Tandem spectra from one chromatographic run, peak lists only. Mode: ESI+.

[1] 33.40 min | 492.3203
major [over 50%]: [474.4573, 475.3090]
moderate [10 to 50%]: [436.2974, 437.1983]
minor [up to 10%]: [254.2719, 264.3090, 286.3111, 435.4930, 439.1552, 451.2651, 473.5227, 483.5654]

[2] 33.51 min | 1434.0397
major [over 50%]: [704.5427, 730.5450]
moderate [10 to 50%]: [718.5648, 744.5809]
minor [up to 10%]: [731.5378, 755.7659, 887.6688, 913.6489, 915.7676, 1374.9878]

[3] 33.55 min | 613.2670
major [over 50%]: [596.1693]
moderate [10 to 50%]: [239.1635, 339.9844]
minor [up to 10%]: [557.3207, 594.5465]

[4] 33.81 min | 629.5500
major [over 50%]: [341.2675]
moderate [10 to 50%]: [342.2641, 343.2708, 345.2328, 629.5519]
minor [up to 10%]: [163.1581, 203.1154, 267.1806, 271.1868, 289.1973, 555.5460, 573.3655, 611.4436, 612.4196]

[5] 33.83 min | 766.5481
major [over 50%]: [183.9986, 625.5301]
moderate [10 to 50%]: [375.2086, 403.2247, 679.4414, 748.5216, 749.5346]
minor [up to 10%]: [184.9932, 364.2569, 623.5082, 624.4790, 706.5306, 707.4537, 766.5574]

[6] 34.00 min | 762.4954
major [over 50%]: [621.4998]
moderate [10 to 50%]: [184.0154, 577.5515]
minor [up to 10%]: [622.2511, 744.6110]

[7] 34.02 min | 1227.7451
major [over 50%]: [844.6116, 1024.7328, 1042.6169, 1098.7789, 1154.7386, 1209.7721]
moderate [10 to 50%]: [520.4772, 753.6345, 930.5670, 986.6832, 1006.7622, 1065.7375, 1164.7681, 1227.7465]

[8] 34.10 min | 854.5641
major [over 50%]: [184.0044]
moderate [10 to 50%]: [655.5754, 794.5265, 795.5152, 836.6322]
minor [up to 10%]: [568.2729, 669.6799, 670.5260, 671.4978, 793.5439, 835.6835, 837.6025]

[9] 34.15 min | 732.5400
major [over 50%]: [184.0166]
moderate [10 to 50%]: [184.9933, 186.0039]

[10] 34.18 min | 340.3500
major [over 50%]: [322.3354]
moderate [10 to 50%]: [247.2334, 265.2643, 304.3260, 305.3275, 323.3241]
minor [up to 10%]: [121.0680, 135.1076, 149.1871, 177.1341, 266.2672, 283.3211, 284.1806, 321.2997]

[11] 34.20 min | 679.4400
major [over 50%]: [184.0337, 623.3900, 661.4550]
moderate [10 to 50%]: [184.9877, 567.3268, 595.4217]
minor [up to 10%]: [186.0057, 551.3516, 605.3974, 607.4019, 624.2324, 662.4697]

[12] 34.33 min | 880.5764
major [over 50%]: [183.9986, 556.5203]
moderate [10 to 50%]: [718.5743, 793.6746, 862.6449]
minor [up to 10%]: [184.9684, 538.6067, 550.3269, 570.4740, 621.5338, 681.6781, 695.5976, 821.6429, 863.5959]

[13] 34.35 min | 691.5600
major [over 50%]: [184.0043]
moderate [10 to 50%]: [185.0069, 185.9902, 673.5891]
minor [up to 10%]: [550.5554, 635.4127]

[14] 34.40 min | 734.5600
major [over 50%]: [184.0364]
moderate [10 to 50%]: [480.3474, 716.5712]
minor [up to 10%]: [185.0188, 186.0201, 496.3401, 549.5070, 593.4856, 691.5441]

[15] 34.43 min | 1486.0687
major [over 50%]: [730.5532, 756.5555]
moderate [10 to 50%]: [744.5781, 770.5988]
minor [up to 10%]: [704.6088, 705.5947, 731.7286, 755.5860, 780.5784, 781.6584, 782.6605, 913.7428, 939.7267, 1427.0325]

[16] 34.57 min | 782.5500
major [over 50%]: [184.0182]
moderate [10 to 50%]: [185.0069, 641.5229]
minor [up to 10%]: [186.0045, 723.5148, 764.5682]

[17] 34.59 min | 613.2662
major [over 50%]: [596.1608]
moderate [10 to 50%]: [239.1550, 327.2564, 339.9879, 557.3518]
minor [up to 10%]: [594.7985]

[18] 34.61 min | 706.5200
major [over 50%]: [183.9922]
moderate [10 to 50%]: [184.9965, 185.9933]
minor [up to 10%]: [688.5583]

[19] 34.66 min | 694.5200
major [over 50%]: [184.0204]
moderate [10 to 50%]: [185.0196, 185.9893]
minor [up to 10%]: [336.1983, 337.2901, 359.2332, 570.5260, 638.4948, 676.5325]

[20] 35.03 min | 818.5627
major [over 50%]: [183.9940, 633.6088]
moderate [10 to 50%]: [523.3476]
minor [up to 10%]: [522.3361, 524.3394, 619.6018, 759.5352, 800.5880]

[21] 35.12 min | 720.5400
major [over 50%]: [184.0086]
moderate [10 to 50%]: [185.0080, 362.2251]
minor [up to 10%]: [186.0447, 359.2399, 596.5074, 702.5644]

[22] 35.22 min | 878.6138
major [over 50%]: [819.5104, 860.6132]
moderate [10 to 50%]: [536.5084, 695.5108]
minor [up to 10%]: [184.0899, 554.5353, 577.6104, 578.5688, 579.5723, 605.5542, 679.6385, 698.4999, 820.4879, 861.6357]

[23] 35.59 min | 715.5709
major [over 50%]: [184.0225, 574.5227]
moderate [10 to 50%]: [697.5858]
minor [up to 10%]: [185.0409, 573.5518, 656.4529]

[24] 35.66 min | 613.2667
major [over 50%]: [557.3688, 596.1337]
moderate [10 to 50%]: [239.1716, 327.2624, 339.9488]
minor [up to 10%]: [269.1815, 358.0219, 501.2983, 556.4799, 594.7327]

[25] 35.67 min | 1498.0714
major [over 50%]: [718.5422, 780.5619]
moderate [10 to 50%]: [732.6519, 794.5825]
minor [up to 10%]: [692.5697, 730.6466, 768.6306, 806.6576, 901.6565, 963.6240, 1439.1038]

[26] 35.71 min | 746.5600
major [over 50%]: [184.0052]
moderate [10 to 50%]: [185.0029, 388.2294]
minor [up to 10%]: [186.0077, 359.2366, 386.2332, 408.3217, 605.5511, 622.5261, 728.5144]

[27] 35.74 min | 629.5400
major [over 50%]: [341.2711]
moderate [10 to 50%]: [342.2622, 343.2612, 345.2428]
minor [up to 10%]: [203.1083, 267.2003, 270.1652, 271.1768, 289.1926, 327.2686, 555.4793, 573.4194, 611.4286, 612.3640]

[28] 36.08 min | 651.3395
major [over 50%]: [295.2634, 595.4150, 634.2502]
moderate [10 to 50%]: [322.0089, 341.3305]
minor [up to 10%]: [184.0440, 185.0145, 193.1560, 277.2813, 357.1003, 367.3553, 539.3367, 594.4587, 632.5568]

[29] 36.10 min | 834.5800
major [over 50%]: [183.9970]
moderate [10 to 50%]: [184.9864, 647.4618, 649.5135, 676.4817, 747.5258, 816.6410]
minor [up to 10%]: [186.0517, 563.3825, 675.5667, 692.5576, 748.6155, 788.6142, 834.5745]

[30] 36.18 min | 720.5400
major [over 50%]: [184.0081, 336.1950]
moderate [10 to 50%]: [185.0079, 186.0001, 385.2471, 702.5013]
minor [up to 10%]: [238.1985, 357.2034, 359.2386, 360.1915, 362.2257, 364.2502, 579.5044, 596.4811]

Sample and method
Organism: Homo sapiens
Mass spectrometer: LTQ Orbitrap Velos
Preparation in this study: Lipids extracted from infected cells; LC-MS on LTQ Orbitrap Velos in positive ionization mode.
Dose: MOI 5
Time: 0 h post-infection
Method: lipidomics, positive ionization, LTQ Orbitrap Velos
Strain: 2B4
Material: cells
Treatment: icSARS-CoV delta ORF6 mutant infection
Study: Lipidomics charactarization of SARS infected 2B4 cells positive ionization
